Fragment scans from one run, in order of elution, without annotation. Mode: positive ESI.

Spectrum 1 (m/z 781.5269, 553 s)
[184.0526,328]  [185.0562,24]  [305.2002,30]  [313.2639,92]  [314.2682,19]  [465.2570,72]  [466.2644,22]  [525.2806,280]  [526.2861,108]  [721.4995,17]  [778.6720,21]  [779.5057,39]  [779.5652,21]  [781.5255,999]

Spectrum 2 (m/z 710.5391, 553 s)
[184.0537,16]  [276.2546,47]  [390.2904,96]  [391.2966,22]  [454.2926,58]  [455.2937,18]  [646.5394,292]  [647.5427,132]  [648.5452,29]  [707.1672,13]  [707.4994,13]  [708.1752,21]  [708.5142,32]  [710.5376,999]

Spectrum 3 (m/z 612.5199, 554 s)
[84.9947,204]  [144.0766,49]  [177.1427,59]  [195.1541,73]  [239.2210,36]  [257.2325,46]  [267.1450,64]  [295.1788,36]  [297.1944,240]  [298.1967,46]  [355.1798,93]  [357.1940,36]  [610.5036,288]  [612.5196,999]

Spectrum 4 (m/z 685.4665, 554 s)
[213.1078,7]  [297.1725,10]  [329.2011,13]  [369.1959,176]  [370.1990,41]  [387.2074,23]  [429.2201,89]  [430.2216,21]  [625.4444,57]  [626.4481,26]  [682.5993,9]  [683.4476,10]  [683.4968,7]  [685.4663,999]

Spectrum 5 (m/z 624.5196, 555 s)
[165.1408,32]  [207.1558,38]  [477.9866,41]  [540.0049,117]  [558.0168,38]  [622.0292,999]  [624.5205,319]

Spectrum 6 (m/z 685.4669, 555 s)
[213.1089,12]  [297.1733,13]  [329.1994,14]  [369.1962,239]  [370.1999,58]  [371.2057,11]  [387.2073,29]  [429.2191,102]  [430.2224,26]  [625.4432,71]  [626.4476,27]  [682.6039,17]  [683.4976,10]  [685.4664,999]

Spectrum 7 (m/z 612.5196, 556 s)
[84.9945,191]  [144.0761,40]  [177.1422,52]  [195.1548,76]  [257.2334,40]  [267.1443,54]  [297.1938,246]  [298.1978,43]  [311.1878,31]  [355.1795,395]  [356.1828,83]  [357.1925,42]  [610.5043,220]  [612.5192,999]

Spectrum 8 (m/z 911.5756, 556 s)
[104.0762,49]  [132.0753,23]  [184.0509,11]  [313.2621,12]  [515.2550,32]  [516.2682,11]  [611.4296,9]  [655.3354,26]  [656.3339,11]  [659.3635,61]  [660.3649,26]  [749.5168,16]  [909.5181,11]  [911.5748,999]

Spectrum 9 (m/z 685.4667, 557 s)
[213.1115,11]  [329.1983,10]  [350.2975,11]  [369.1964,184]  [370.1980,39]  [387.2068,25]  [429.2187,80]  [430.2238,26]  [625.4455,63]  [626.4444,26]  [627.4450,11]  [682.5988,15]  [683.4955,14]  [685.4664,999]

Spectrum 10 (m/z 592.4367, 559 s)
[272.1851,265]  [273.1876,46]  [274.1992,63]  [336.1881,308]  [337.1878,82]  [339.1841,102]  [341.2007,69]  [528.4368,643]  [529.4406,236]  [530.4438,50]  [589.4446,64]  [589.4772,86]  [590.4772,52]  [592.4359,999]

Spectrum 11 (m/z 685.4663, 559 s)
[165.0679,32]  [350.2974,74]  [369.1950,107]  [370.1963,39]  [387.2075,33]  [414.2948,42]  [429.2199,150]  [430.2258,49]  [625.4388,30]  [682.5025,52]  [682.5968,63]  [683.5199,52]  [683.6033,40]  [685.4651,999]

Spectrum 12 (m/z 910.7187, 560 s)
[104.0762,101]  [132.0742,45]  [184.0523,22]  [419.2482,30]  [515.2616,103]  [516.2598,25]  [518.3445,49]  [533.2753,14]  [536.3572,17]  [774.5545,115]  [775.5563,49]  [907.6383,18]  [908.6241,24]  [910.7189,999]

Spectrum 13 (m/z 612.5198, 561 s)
[84.9946,155]  [144.0765,38]  [177.1424,55]  [195.1546,67]  [239.2207,42]  [257.2326,39]  [267.1454,22]  [297.1942,265]  [298.1964,50]  [355.1790,45]  [356.2722,21]  [357.1939,44]  [610.5048,86]  [612.5193,999]

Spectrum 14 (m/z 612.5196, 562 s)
[84.9945,145]  [144.0760,34]  [177.1425,54]  [195.1546,57]  [239.2204,35]  [257.2336,36]  [297.1939,254]  [298.1979,50]  [355.1794,34]  [356.2712,21]  [357.1940,65]  [359.2097,30]  [610.5044,58]  [612.5195,999]

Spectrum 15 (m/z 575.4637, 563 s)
[95.0534,17]  [107.0547,22]  [133.0751,33]  [135.0899,18]  [159.0900,17]  [175.1262,17]  [317.1969,34]  [319.2131,319]  [320.2147,47]  [323.1872,83]  [325.2045,44]  [572.4387,74]  [573.4464,131]  [575.4625,999]

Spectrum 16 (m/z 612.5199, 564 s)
[84.9944,147]  [97.0693,24]  [144.0765,34]  [177.1422,59]  [195.1545,77]  [239.2204,40]  [257.2329,34]  [297.1940,249]  [298.1976,54]  [355.1789,74]  [357.1945,50]  [359.2122,38]  [610.5052,49]  [612.5189,999]

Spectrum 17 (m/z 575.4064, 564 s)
[107.0546,7]  [119.0569,11]  [133.0753,7]  [135.0895,8]  [159.0936,7]  [317.1992,13]  [319.2124,35]  [320.2175,11]  [323.1884,55]  [324.1941,13]  [325.2038,15]  [572.4323,37]  [573.4454,75]  [575.4060,999]

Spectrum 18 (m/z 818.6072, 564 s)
[104.0766,93]  [146.9564,292]  [184.0522,396]  [497.3888,87]  [613.5543,139]  [614.5553,73]  [635.5382,325]  [636.5417,151]  [759.5340,999]  [760.5366,531]  [761.5410,142]  [798.5932,107]  [816.6013,481]  [818.6072,830]

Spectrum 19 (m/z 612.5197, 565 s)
[84.9945,155]  [144.0768,39]  [177.1426,58]  [195.1546,75]  [239.2206,36]  [257.2325,43]  [297.1938,258]  [298.1976,42]  [355.1803,56]  [357.1951,26]  [359.2104,76]  [609.4218,20]  [610.5052,49]  [612.5195,999]

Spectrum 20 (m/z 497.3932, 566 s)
[163.0508,10]  [197.0597,8]  [224.1853,10]  [251.1125,7]  [253.0261,12]  [253.0923,9]  [254.0335,7]  [267.1063,9]  [309.0931,22]  [310.0973,13]  [325.1527,8]  [365.1601,18]  [495.2543,8]  [497.3925,999]

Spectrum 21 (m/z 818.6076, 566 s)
[86.0626,77]  [104.0756,90]  [146.9566,275]  [184.0525,519]  [613.5580,131]  [635.5375,305]  [636.5407,143]  [759.5325,999]  [760.5364,501]  [761.5396,108]  [798.5933,124]  [799.6009,74]  [816.6003,440]  [818.6068,870]

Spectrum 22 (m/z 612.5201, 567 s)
[84.9944,133]  [144.0764,44]  [177.1420,54]  [195.1545,61]  [239.2216,41]  [257.2338,38]  [297.1940,243]  [298.1983,54]  [299.1862,76]  [355.1806,39]  [359.2104,375]  [360.2144,61]  [610.5032,51]  [612.5200,999]

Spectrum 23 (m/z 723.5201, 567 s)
[184.0523,165]  [185.0569,18]  [319.2125,32]  [465.2584,26]  [466.2589,15]  [467.2728,121]  [468.2754,45]  [469.3112,27]  [470.2969,16]  [685.4325,12]  [720.5320,21]  [720.5872,16]  [721.5149,132]  [723.5204,999]

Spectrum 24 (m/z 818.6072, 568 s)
[104.0761,83]  [146.9571,303]  [184.0519,616]  [613.5548,156]  [635.5368,305]  [636.5415,173]  [759.5317,999]  [760.5370,534]  [761.5420,114]  [798.5939,109]  [799.5979,69]  [815.5731,65]  [816.6028,365]  [818.6064,688]

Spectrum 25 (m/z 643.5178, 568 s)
[262.2384,705]  [263.2419,159]  [280.2505,280]  [281.2527,54]  [341.1994,63]  [387.2069,49]  [500.4796,978]  [501.4827,433]  [502.4869,102]  [518.4904,999]  [519.4941,370]  [520.5001,106]  [640.4483,84]  [641.4470,163]

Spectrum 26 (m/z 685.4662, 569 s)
[301.1650,31]  [333.1976,75]  [369.1957,177]  [370.1990,37]  [387.2065,26]  [429.2195,204]  [430.2244,60]  [625.4449,50]  [627.4477,23]  [682.5035,50]  [682.5974,30]  [683.4977,56]  [683.6047,30]  [685.4657,999]

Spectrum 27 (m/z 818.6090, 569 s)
[104.0759,108]  [146.9570,251]  [184.0520,710]  [613.5557,137]  [614.5575,75]  [635.5364,305]  [636.5420,142]  [759.5328,999]  [760.5360,585]  [761.5445,126]  [798.5930,146]  [799.5999,84]  [816.6013,416]  [818.6074,793]

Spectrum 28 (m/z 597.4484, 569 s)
[319.2163,36]  [339.1830,289]  [340.1877,78]  [341.1995,331]  [342.2028,95]  [343.2148,249]  [344.2166,46]  [594.4265,45]  [595.4326,683]  [597.4481,999]

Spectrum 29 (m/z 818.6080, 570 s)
[86.0627,95]  [104.0765,83]  [146.9566,241]  [184.0526,571]  [613.5563,136]  [614.5555,80]  [635.5359,286]  [636.5412,143]  [759.5330,999]  [760.5375,559]  [761.5368,136]  [798.5975,111]  [816.6013,339]  [818.6075,711]

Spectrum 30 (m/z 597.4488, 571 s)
[319.2171,69]  [339.1824,424]  [340.1861,114]  [341.1988,544]  [342.2029,146]  [343.2137,183]  [344.2210,37]  [475.3715,27]  [594.4304,43]  [595.4329,897]  [597.4475,999]

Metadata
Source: Sarcophyton glaucum
MS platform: maXis
Study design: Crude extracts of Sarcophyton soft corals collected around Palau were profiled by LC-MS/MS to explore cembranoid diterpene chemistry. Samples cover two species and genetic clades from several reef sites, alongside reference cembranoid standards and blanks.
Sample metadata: latitude and longitude as deposited: 7.27 N, 134.53 E; extract: dichloromethane-methanol (1:1); strain: S. glaucum clade F; material: soft coral crude extract; method: C18 reverse phase, ESI positive, maXis; setting: Short Drop-Off
Project: Sarcophyton coral samples from Palau
Repository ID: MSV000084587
